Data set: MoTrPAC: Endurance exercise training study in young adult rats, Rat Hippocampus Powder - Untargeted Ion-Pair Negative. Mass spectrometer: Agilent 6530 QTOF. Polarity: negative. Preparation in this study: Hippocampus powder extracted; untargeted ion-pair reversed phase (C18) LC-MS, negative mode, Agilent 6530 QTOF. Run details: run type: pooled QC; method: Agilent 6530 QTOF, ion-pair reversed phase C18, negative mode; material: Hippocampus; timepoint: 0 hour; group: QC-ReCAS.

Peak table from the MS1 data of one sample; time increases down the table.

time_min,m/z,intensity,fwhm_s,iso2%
16.92,965.499,1.1e3,9,-
16.92,923.861,9.6e2,15,-
16.92,881.532,7.7e2,16,-
16.92,914.597,7.2e2,25,-
16.93,888.577,2.1e3,16,-
16.93,928.539,1.6e3,18,-
16.93,610.410,1.5e3,7,-
16.93,743.647,9.8e2,26,-
16.93,850.645,8.7e2,13,-
16.93,773.665,8.7e2,30,-
16.93,638.985,7.3e2,33,-
16.93,930.571,6.7e2,15,-
16.95,1133.446,1.1e3,14,-
16.95,1098.486,1.1e3,10,-
16.95,339.199,9.7e2,26,-
16.95,728.492,6.6e2,8,-
16.97,782.553,1.3e3,14,-
16.97,1131.482,1.1e3,55,-
16.97,484.275,8.2e2,15,-
16.97,832.667,6.9e2,30,-
16.98,959.628,1.1e3,15,-
16.98,623.573,9.1e2,17,-
16.98,835.655,7.5e2,10,-
16.98,281.249,6.8e2,11,-
16.98,918.555,6.6e2,20,-
17.00,620.201,1.9e3,9,-
17.00,873.776,1.9e3,6,-
17.00,734.509,1.8e3,7,-
17.00,731.533,1.8e3,6,-
17.00,874.782,1.7e3,5,-
17.00,759.478,1.6e3,6,-
17.00,431.226,1.4e3,9,-
17.00,513.230,1.2e3,9,-
17.00,1015.821,1.1e3,10,-
17.00,860.546,9.4e2,12,-
17.00,1025.914,8.8e2,14,-
17.00,1064.823,8.6e2,8,-
17.00,839.502,8.2e2,5,-
17.00,699.231,7.9e2,9,-
17.00,770.497,7.4e2,21,-
17.00,925.848,7.0e2,6,-
17.00,912.619,6.7e2,13,-
17.02,652.504,2.6e3,7,-
17.02,425.276,2.4e3,14,-
17.02,753.524,2.3e3,6,-
17.02,510.254,2.0e3,11,-
17.02,507.280,1.8e3,11,-
17.02,977.776,1.7e3,5,-
17.02,1042.843,1.2e3,14,-
17.02,611.276,1.2e3,11,-
17.02,841.481,1.0e3,4,-
17.02,832.567,9.9e2,24,-
17.02,1089.838,8.4e2,19,-
17.02,963.536,7.9e2,9,-
17.02,931.754,7.2e2,20,-
17.02,980.750,7.2e2,6,-
17.02,892.631,6.9e2,11,-
17.03,614.252,2.5e3,10,-
17.03,617.226,2.2e3,8,-
17.03,465.177,2.2e3,8,-
17.03,428.253,2.0e3,11,-
17.03,538.197,1.7e3,10,-
17.03,931.538,1.6e3,39,-
17.03,953.038,1.5e3,24,-
17.03,696.252,1.1e3,9,-
17.03,1070.808,1.1e3,11,-
17.03,1043.864,9.6e2,5,-
17.03,1067.835,9.5e2,8,-
17.03,749.552,9.0e2,27,-
17.03,561.487,9.0e2,19,-
17.03,783.562,8.8e2,17,-
17.03,777.579,8.4e2,27,-
17.03,836.542,7.9e2,16,-
17.03,973.555,7.3e2,13,-
17.03,467.170,7.2e2,7,-
17.03,426.208,7.1e2,6,-
17.03,537.427,7.0e2,7,-
17.05,816.505,1.6e3,11,-
17.05,1026.918,1.1e3,7,-
17.05,903.574,8.1e2,16,-
17.05,566.102,7.2e2,30,-
17.05,705.176,6.9e2,8,-
17.07,1030.654,7.4e2,7,-
17.08,426.278,1.0e3,15,-
17.08,772.665,8.8e2,26,-
17.10,697.537,2.4e3,8,-
17.10,572.313,9.8e2,7,-
17.12,479.235,2.0e3,8,-
17.12,619.567,1.8e3,6,-
17.12,700.514,1.6e3,9,-
17.12,1037.876,1.6e3,10,60
17.12,861.565,1.2e3,10,-
17.12,726.532,9.6e2,4,-
17.12,564.345,9.0e2,5,-
17.12,496.311,8.6e2,33,-
17.13,473.286,2.6e3,7,-
17.13,782.540,1.6e3,7,-
17.13,1055.889,1.3e3,10,55
17.13,558.267,1.1e3,6,-
17.13,830.551,9.7e2,10,-
17.13,835.648,8.8e2,10,-
17.13,970.631,8.1e2,18,-
17.13,839.562,7.1e2,13,-
17.15,786.523,8.9e2,20,-
17.17,392.287,1.7e3,9,-
17.17,760.572,1.1e3,10,-
17.17,1013.522,1.0e3,47,-
17.17,836.629,1.0e3,11,-
17.17,1133.455,9.4e2,7,-
17.17,451.289,9.2e2,6,-
17.17,533.293,9.1e2,5,-
17.17,856.498,9.1e2,10,-
17.17,446.329,8.8e2,8,-
17.17,561.240,8.4e2,5,-
17.17,748.600,8.3e2,6,-
17.17,902.587,8.0e2,16,-
17.17,716.597,6.9e2,6,-
17.18,850.641,1.0e3,11,-
17.18,920.534,8.8e2,15,-
17.18,904.525,8.2e2,10,-
17.18,1020.598,8.1e2,14,-
17.18,973.559,6.8e2,9,-
17.20,725.628,1.4e3,11,-
17.20,786.589,1.1e3,29,-
17.20,826.600,9.2e2,9,-
17.20,464.292,8.6e2,8,-
17.20,849.656,7.5e2,10,-
17.20,1057.530,7.3e2,21,-
17.22,409.312,2.6e3,7,-
17.22,832.578,1.3e3,12,-
17.22,621.401,9.6e2,5,-
17.22,837.629,7.7e2,5,-
17.22,654.600,7.5e2,13,-
17.22,618.297,6.8e2,11,-
17.22,938.614,6.7e2,11,-
17.23,1020.493,2.5e3,63,-
17.23,817.574,1.8e3,45,-
17.23,991.524,1.4e3,28,-
17.23,912.628,1.3e3,13,-
17.23,959.623,1.3e3,19,-
17.23,816.511,1.1e3,16,-
17.23,396.146,1.0e3,21,-
17.23,784.547,8.8e2,9,-
17.23,598.969,7.5e2,13,-
17.23,451.245,7.3e2,6,-
17.23,773.591,7.2e2,11,-
17.23,387.026,7.0e2,10,-
17.25,743.642,1.6e3,17,-
17.25,854.584,1.1e3,11,-
17.25,813.590,1.1e3,11,-
17.25,952.604,6.5e2,10,-
17.27,778.572,9.7e2,25,-
17.27,894.647,9.5e2,12,-
17.27,860.553,8.7e2,24,-
17.28,410.315,1.1e3,8,-
17.28,255.233,1.1e3,35,-
17.28,1133.443,8.7e2,6,-
17.28,752.546,7.1e2,8,-
17.30,785.586,1.9e3,22,-
17.30,848.561,1.4e3,9,-
17.30,815.555,1.0e3,8,-
17.30,932.543,8.2e2,8,-
17.30,798.531,8.1e2,14,-
17.32,776.573,1.1e3,27,-
17.32,576.375,8.9e2,16,-
17.32,556.982,8.4e2,17,-
17.32,877.659,7.7e2,5,-
17.33,954.654,2.1e3,38,-
17.33,813.601,1.2e3,4,-
17.33,963.546,9.4e2,11,-
17.33,734.504,6.5e2,12,-
17.35,838.595,1.0e3,13,-
17.35,379.284,8.2e2,5,-
17.35,716.567,7.9e2,5,-
17.35,833.667,6.8e2,9,-
17.37,900.594,2.0e3,21,-
17.37,861.571,1.6e3,14,-
17.37,1046.505,1.5e3,27,-
17.37,863.593,1.1e3,12,-
17.37,297.280,1.1e3,9,-
17.37,966.915,9.8e2,6,-
17.37,957.552,9.7e2,11,-
17.37,902.583,7.8e2,7,-
17.37,669.440,7.4e2,12,-
17.37,590.397,6.5e2,9,-
17.38,839.490,1.6e3,7,-
17.38,930.578,9.8e2,8,-
17.38,777.591,8.9e2,13,-
17.40,705.578,2.6e3,33,-
17.40,926.572,1.1e3,10,-
17.40,922.585,9.0e2,5,-
17.40,893.614,8.1e2,9,-
17.40,677.998,7.5e2,15,-
17.42,896.627,2.0e3,25,-
17.42,928.549,1.7e3,17,-
17.42,335.295,1.3e3,8,-
17.42,965.913,1.0e3,9,-
17.42,904.528,1.0e3,8,-
17.42,474.978,9.2e2,25,-
17.42,337.236,8.9e2,9,-
17.42,754.504,8.5e2,9,-
17.42,683.946,7.1e2,7,-
17.42,1142.511,6.6e2,6,-
17.42,1002.537,6.5e2,9,-
17.43,857.572,1.3e3,25,-
17.43,884.736,7.9e2,6,-
17.43,559.956,7.2e2,7,-
17.45,914.590,1.3e3,22,-
17.45,830.559,1.1e3,14,-
17.47,944.583,2.5e3,26,-
17.47,879.658,1.1e3,26,-
17.47,598.968,6.9e2,7,-
